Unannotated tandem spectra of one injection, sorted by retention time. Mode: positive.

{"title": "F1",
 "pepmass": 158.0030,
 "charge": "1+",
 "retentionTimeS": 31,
 "mz": [78.9976, 97.0080, 106.9922, 125.0026, 130.0080, 158.0027],
 "intensity": [26, 57, 99, 100, 2, 3]}

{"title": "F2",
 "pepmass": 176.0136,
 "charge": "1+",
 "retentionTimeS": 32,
 "mz": [78.9977, 97.0081, 106.9924, 125.0028, 130.0081, 148.0186, 152.9389, 158.0030, 166.0290, 176.0136],
 "intensity": [11, 34, 70, 100, 2, 4, 2, 30, 2, 11]}

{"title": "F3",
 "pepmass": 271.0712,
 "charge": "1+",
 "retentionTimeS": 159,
 "mz": [83.0498, 137.0597, 147.0805, 165.0544, 165.0910, 179.0700, 207.1013, 208.0969, 211.1093, 226.1063, 239.1040, 253.1216, 254.1017, 271.0716],
 "intensity": [5, 4, 5, 4, 4, 4, 4, 4, 6, 5, 4, 6, 8, 100]}

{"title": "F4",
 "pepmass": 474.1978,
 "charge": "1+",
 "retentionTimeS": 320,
 "mz": [301.1072, 315.1225, 329.1022, 333.1334, 343.1181, 347.1125, 361.1283, 379.1404, 389.1199, 393.1567, 407.1332, 421.1449, 425.1465, 439.1622],
 "intensity": [75, 63, 63, 85, 63, 67, 93, 100, 62, 75, 97, 88, 62, 87]}

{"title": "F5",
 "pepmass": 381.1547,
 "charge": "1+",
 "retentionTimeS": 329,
 "mz": [173.0962, 201.0905, 215.1065, 229.1219, 243.1010, 257.1169, 275.1287, 285.1129, 303.1245, 317.1397, 335.1506, 345.1334, 349.1370, 363.1456],
 "intensity": [60, 48, 55, 60, 49, 70, 45, 55, 76, 46, 53, 48, 100, 79]}

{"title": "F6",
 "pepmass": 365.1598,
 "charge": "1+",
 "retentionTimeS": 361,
 "mz": [157.1012, 171.1168, 227.1068, 241.1225, 259.1319, 269.1181, 287.1290, 301.1447, 305.1413, 319.1550, 329.1392, 333.1402, 347.1501, 365.1649],
 "intensity": [45, 42, 50, 56, 57, 43, 66, 55, 45, 52, 43, 52, 73, 100]}

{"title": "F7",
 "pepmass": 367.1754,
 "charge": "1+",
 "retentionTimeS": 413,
 "mz": [187.1115, 201.0910, 215.1065, 229.0854, 229.1218, 243.1011, 243.1382, 257.1172, 271.1333, 275.1285, 289.1440, 303.1310, 317.1392, 349.1648],
 "intensity": [66, 79, 79, 77, 100, 67, 84, 69, 95, 70, 100, 68, 79, 87]}

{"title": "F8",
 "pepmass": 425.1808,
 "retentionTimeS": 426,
 "mz": [119.0857, 185.0964, 227.1071, 241.1229, 255.1022, 269.1176, 273.1130, 287.1281, 301.1440, 315.1230, 329.1388, 333.1334, 347.1494, 393.1553],
 "intensity": [58, 71, 73, 70, 71, 73, 71, 100, 58, 99, 77, 83, 94, 77]}

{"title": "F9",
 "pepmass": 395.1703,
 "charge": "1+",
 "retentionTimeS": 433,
 "mz": [171.1170, 215.1065, 229.1224, 239.1071, 243.1012, 257.1175, 271.1336, 285.1129, 289.1442, 299.1286, 303.1233, 317.1391, 363.1423, 395.1738],
 "intensity": [58, 63, 78, 60, 62, 95, 61, 80, 58, 70, 63, 100, 63, 70]}

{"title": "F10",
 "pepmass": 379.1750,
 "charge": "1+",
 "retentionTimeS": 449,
 "mz": [84.0814, 171.1169, 213.1275, 227.1069, 241.1223, 259.1331, 269.1175, 273.1487, 287.1284, 301.1436, 319.1548, 347.1505, 361.1644, 379.1760],
 "intensity": [94, 67, 59, 64, 85, 69, 63, 60, 76, 100, 70, 66, 58, 87]}

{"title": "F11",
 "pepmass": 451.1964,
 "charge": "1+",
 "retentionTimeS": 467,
 "mz": [86.0971, 93.0705, 95.0860, 119.0861, 211.1122, 285.1488, 295.1330, 299.1284, 313.1432, 341.1392, 355.1531, 359.1494, 373.1642, 419.1725],
 "intensity": [80, 84, 80, 80, 89, 78, 95, 92, 98, 82, 80, 79, 100, 78]}

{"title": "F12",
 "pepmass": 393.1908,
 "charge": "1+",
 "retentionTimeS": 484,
 "mz": [213.0916, 227.1072, 241.1222, 255.1378, 257.1784, 269.1537, 273.1124, 283.1331, 297.1485, 301.1434, 315.1595, 343.1540, 357.2319, 361.1649],
 "intensity": [58, 57, 70, 78, 80, 62, 54, 59, 57, 66, 100, 76, 83, 68]}

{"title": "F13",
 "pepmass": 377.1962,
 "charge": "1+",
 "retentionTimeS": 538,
 "mz": [84.0814, 93.0705, 98.0970, 107.0860, 119.0857, 133.1012, 151.1118, 257.1167, 285.1484, 299.1637, 327.1590, 345.1697, 359.1842, 377.1989],
 "intensity": [100, 49, 64, 42, 49, 43, 42, 45, 44, 62, 62, 52, 43, 74]}

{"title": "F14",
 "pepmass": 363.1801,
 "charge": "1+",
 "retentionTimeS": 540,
 "mz": [81.0705, 84.0813, 95.0861, 98.0970, 143.0704, 145.1012, 225.1279, 229.1219, 243.1382, 257.1541, 285.1487, 303.1592, 331.1537, 363.1799],
 "intensity": [100, 93, 68, 47, 44, 47, 50, 47, 51, 45, 65, 55, 54, 78]}

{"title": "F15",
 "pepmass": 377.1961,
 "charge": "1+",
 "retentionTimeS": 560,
 "mz": [119.0857, 225.0916, 229.0859, 239.1434, 243.1380, 267.1384, 285.1489, 299.1645, 303.1596, 317.1749, 327.1592, 345.1338, 345.1707, 377.1996],
 "intensity": [68, 48, 100, 54, 49, 72, 93, 64, 51, 47, 51, 74, 74, 81]}

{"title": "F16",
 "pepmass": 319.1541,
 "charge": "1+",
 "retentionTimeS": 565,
 "mz": [107.0860, 137.0963, 157.1010, 171.1169, 199.1118, 213.1274, 217.1224, 227.1068, 241.1222, 259.1327, 287.1280, 287.1640, 301.1798, 319.1526],
 "intensity": [53, 47, 55, 58, 69, 49, 49, 54, 65, 93, 86, 42, 53, 100]}

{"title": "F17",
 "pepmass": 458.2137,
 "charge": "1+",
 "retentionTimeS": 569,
 "mz": [79.0550, 84.0814, 91.0547, 93.0704, 102.0555, 105.0704, 107.0860, 119.0858, 131.0856, 145.1013, 157.1012, 159.1169, 377.1584, 409.1853],
 "intensity": [65, 58, 79, 83, 65, 100, 64, 94, 76, 64, 57, 59, 63, 59]}

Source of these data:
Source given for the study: environmental samples
Acquired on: Q Exactive
Preparation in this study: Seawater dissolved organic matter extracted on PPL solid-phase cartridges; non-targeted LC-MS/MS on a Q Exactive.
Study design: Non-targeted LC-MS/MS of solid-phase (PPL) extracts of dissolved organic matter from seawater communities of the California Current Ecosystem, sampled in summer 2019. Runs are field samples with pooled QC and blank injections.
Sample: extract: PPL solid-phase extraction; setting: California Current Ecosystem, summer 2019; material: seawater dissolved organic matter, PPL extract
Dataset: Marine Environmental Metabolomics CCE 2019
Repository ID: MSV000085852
